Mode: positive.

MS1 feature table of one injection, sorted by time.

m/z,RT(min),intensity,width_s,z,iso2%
781.428,3.36,2.3e1,3,-,-
158.003,3.37,2.5e1,7,-,-
370.200,3.38,2.1e1,4,-,-
552.248,3.41,4.6e1,2,-,-
600.162,3.41,3.8e1,5,-,-
743.197,3.42,3.8e1,3,-,-
141.959,3.43,3.5e1,5,-,-
444.208,3.43,6.0e1,3,-,-
341.137,3.43,3.8e1,3,-,-
449.162,3.44,6.1e1,4,-,-
465.130,3.45,2.1e1,4,-,-
130.966,3.47,4.4e1,39,-,-
788.211,3.48,4.8e1,3,-,-
197.079,3.48,3.6e1,4,-,-
787.221,3.48,8.3e1,4,-,-
158.960,3.48,7.3e1,19,-,-
581.142,3.49,2.6e1,4,-,-
128.953,3.52,3.8e1,24,-,-
141.960,3.52,3.5e1,6,-,-
163.097,3.55,5.1e1,3,-,-
334.037,3.55,4.5e1,3,-,-
370.207,3.55,3.3e1,3,-,-
342.168,3.55,3.2e1,3,-,-
127.075,3.56,4.5e1,3,-,-
236.095,3.56,3.9e1,3,-,-
158.002,3.57,2.1e1,6,-,-
162.021,3.58,2.4e1,3,-,-
186.956,3.58,1.8e1,4,-,-
147.049,3.59,1.7e1,3,-,-
1795.325,3.61,4.8e1,3,-,-
1216.185,3.61,4.5e1,3,-,-
635.061,3.61,4.4e1,3,-,-
634.049,3.62,5.3e1,3,-,-
693.076,3.62,2.4e1,4,-,-
597.126,3.63,5.1e1,6,-,-
1185.242,3.63,2.6e1,3,-,-
346.196,3.66,2.2e1,3,-,-
727.195,3.67,8.1e1,4,1,-
450.099,3.67,4.1e1,4,-,-
369.122,3.67,2.4e1,4,-,-
520.016,3.68,1.7e1,3,-,-
141.959,3.70,3.4e1,26,-,-
263.139,3.70,3.1e1,8,-,-
186.961,3.70,1.8e1,6,-,-
147.042,3.71,5.9e1,4,-,-
402.162,3.71,4.2e1,2,-,-
128.951,3.71,4.0e1,13,-,-
113.964,3.72,5.5e1,47,-,-
147.044,3.72,4.9e1,3,-,-
111.019,3.73,2.7e1,8,-,-
158.963,3.75,7.0e1,10,-,-
158.004,3.75,2.3e1,6,-,-
667.837,3.76,3.2e1,3,-,-
406.163,3.77,2.8e1,4,-,-
681.063,3.80,4.7e1,5,-,-
564.128,3.81,8.6e1,5,-,-
1794.319,3.81,3.7e1,5,-,-
1218.209,3.81,2.5e1,4,-,-
318.205,3.81,2.4e1,4,-,-
1159.258,3.81,1.8e1,3,-,-
1797.339,3.81,2.7e1,4,-,-
1213.169,3.81,2.2e1,5,-,-
1194.242,3.81,2.1e1,4,-,-
1184.263,3.81,1.8e1,3,-,-
608.097,3.82,8.1e1,7,2,-
1740.389,3.82,4.4e1,3,-,-
607.597,3.83,6.2e1,5,-,-
603.124,3.83,5.6e1,6,-,-
680.056,3.83,5.1e1,5,-,-
675.076,3.83,2.2e1,5,-,-
338.543,3.84,2.8e1,6,-,-
925.129,3.84,1.7e1,4,-,-
177.052,3.85,2.7e1,4,-,-
128.949,3.85,2.1e1,3,-,-
634.055,3.86,6.2e1,8,-,-
406.161,3.86,3.6e1,3,-,-
635.054,3.86,5.5e1,4,-,-
619.090,3.86,3.2e1,8,-,-
318.033,3.86,2.0e1,4,-,-
433.253,3.88,1.6e1,3,-,-
1726.414,3.89,6.6e1,3,-,-
600.094,3.89,6.1e1,3,-,-
1130.287,3.90,7.6e1,2,-,-
1710.424,3.90,7.3e1,2,-,-
423.165,3.90,3.6e1,3,-,-
567.493,3.91,3.0e1,4,-,-
458.218,3.92,7.0e1,3,-,-
442.117,3.92,1.7e1,3,-,-
1176.296,3.92,3.6e1,2,-,-
1229.208,3.92,3.3e1,2,-,-
333.034,3.93,2.4e1,4,-,-
1243.282,3.93,2.3e1,4,-,-
649.101,3.94,3.5e1,4,1,-
615.139,3.95,7.6e1,3,-,-
613.929,3.95,7.0e1,2,-,-
627.148,3.95,6.2e1,4,-,-
447.085,3.95,5.2e1,2,-,-
545.034,3.97,3.0e1,3,-,-
186.955,3.97,2.2e1,5,-,-
461.253,3.97,3.1e1,3,-,-
757.211,3.98,8.6e1,3,-,-
177.055,3.98,3.3e1,7,-,-
593.150,3.98,2.4e1,5,-,-
729.219,3.99,3.7e1,3,-,-
158.002,4.00,2.8e1,4,-,-
583.154,4.02,3.9e1,4,-,-
130.969,4.02,3.5e1,5,-,-
128.949,4.02,3.2e1,8,-,-
378.175,4.02,2.0e1,4,-,-
141.957,4.03,3.2e1,3,-,-
593.118,4.05,3.7e1,3,-,-
659.081,4.05,2.2e1,4,-,-
618.065,4.06,5.6e1,4,-,-
567.635,4.06,5.3e1,3,-,-
665.065,4.06,4.8e1,4,-,-
1747.343,4.07,8.2e1,2,-,-
1693.924,4.07,6.0e1,3,-,-
1749.363,4.07,3.7e1,3,-,-
591.602,4.07,3.5e1,3,-,-
445.107,4.08,5.1e1,3,-,-
620.075,4.08,1.8e1,2,-,-
956.114,4.09,8.0e1,3,-,-
927.184,4.09,1.9e1,4,-,-
431.240,4.09,1.7e1,3,-,-
701.078,4.10,3.5e1,3,-,-
434.011,4.11,7.7e1,4,-,-
481.975,4.11,2.9e1,3,-,-
678.132,4.11,2.2e1,4,-,-
322.172,4.12,7.7e1,3,-,-
610.258,4.12,7.3e1,3,-,-
293.065,4.12,4.4e1,4,-,-
640.264,4.12,1.9e1,4,-,-
581.134,4.13,7.4e1,3,-,-
447.088,4.14,5.2e1,4,-,-
481.090,4.14,3.8e1,4,-,-
169.052,4.14,3.0e1,3,-,-
691.313,4.14,2.6e1,4,-,-
619.065,4.16,4.3e1,3,-,-
1694.435,4.17,8.3e1,2,-,-
603.104,4.17,4.1e1,5,-,-
1151.267,4.17,4.1e1,3,-,-
587.131,4.18,6.5e1,5,-,-
592.604,4.18,2.9e1,4,-,-
330.544,4.18,2.3e1,4,-,-
618.055,4.19,4.7e1,5,-,-
665.060,4.19,2.5e1,6,-,-
159.102,4.20,5.2e1,3,-,-
181.049,4.21,7.2e1,3,-,-
111.016,4.21,2.3e1,6,-,-
158.006,4.22,2.3e1,5,-,-
335.126,4.22,1.6e1,5,-,-
577.148,4.23,4.7e1,4,-,-
177.053,4.23,3.9e1,4,-,-
128.953,4.23,3.1e1,5,-,-
158.003,4.23,2.2e1,7,-,-
757.204,4.24,3.6e1,9,-,-
594.136,4.24,3.3e1,3,-,-
113.965,4.26,4.1e1,10,-,-
168.066,4.27,3.5e1,3,-,-
186.958,4.27,2.5e1,5,-,-
449.107,4.29,6.5e1,5,-,-
653.069,4.29,2.2e1,3,-,-
1190.311,4.30,4.2e1,4,-,-
1836.363,4.30,3.6e1,2,-,-
1211.285,4.30,3.2e1,4,1,-
617.142,4.30,6.9e1,6,-,-
633.116,4.30,3.6e1,8,-,-
1214.268,4.30,2.5e1,3,-,-
636.229,4.31,6.6e1,2,-,-
533.167,4.31,2.4e1,6,-,-
646.075,4.31,2.0e1,3,-,-
279.172,4.33,5.3e1,4,-,-
128.950,4.33,2.8e1,4,-,-
667.183,4.33,1.7e1,2,-,-
340.076,4.33,1.6e1,4,-,-
338.086,4.35,5.0e1,2,-,-
359.226,4.35,2.7e1,3,-,-
593.147,4.36,7.0e1,3,-,-
113.963,4.36,4.3e1,12,-,-
158.003,4.36,2.6e1,8,-,-
535.137,4.36,5.4e1,2,-,-
609.286,4.36,3.3e1,3,-,-
239.127,4.37,6.0e1,2,-,-
141.958,4.37,3.2e1,13,-,-
128.951,4.37,3.1e1,8,-,-
395.096,4.38,2.8e1,3,-,-
567.157,4.38,2.4e1,4,-,-
756.171,4.40,8.6e1,2,-,-
811.113,4.40,7.6e1,3,-,-
197.079,4.40,6.4e1,4,-,-
1513.353,4.40,6.0e1,3,-,-
755.167,4.40,5.6e1,3,-,-
105.032,4.40,5.4e1,2,-,-
337.052,4.41,6.2e1,3,-,-
613.157,4.41,1.7e1,3,-,-
1543.364,4.41,7.4e1,2,-,-
141.091,4.42,2.4e1,3,-,-
835.176,4.42,2.1e1,5,-,-
464.113,4.43,6.0e1,4,-,-
786.185,4.43,5.1e1,4,-,-
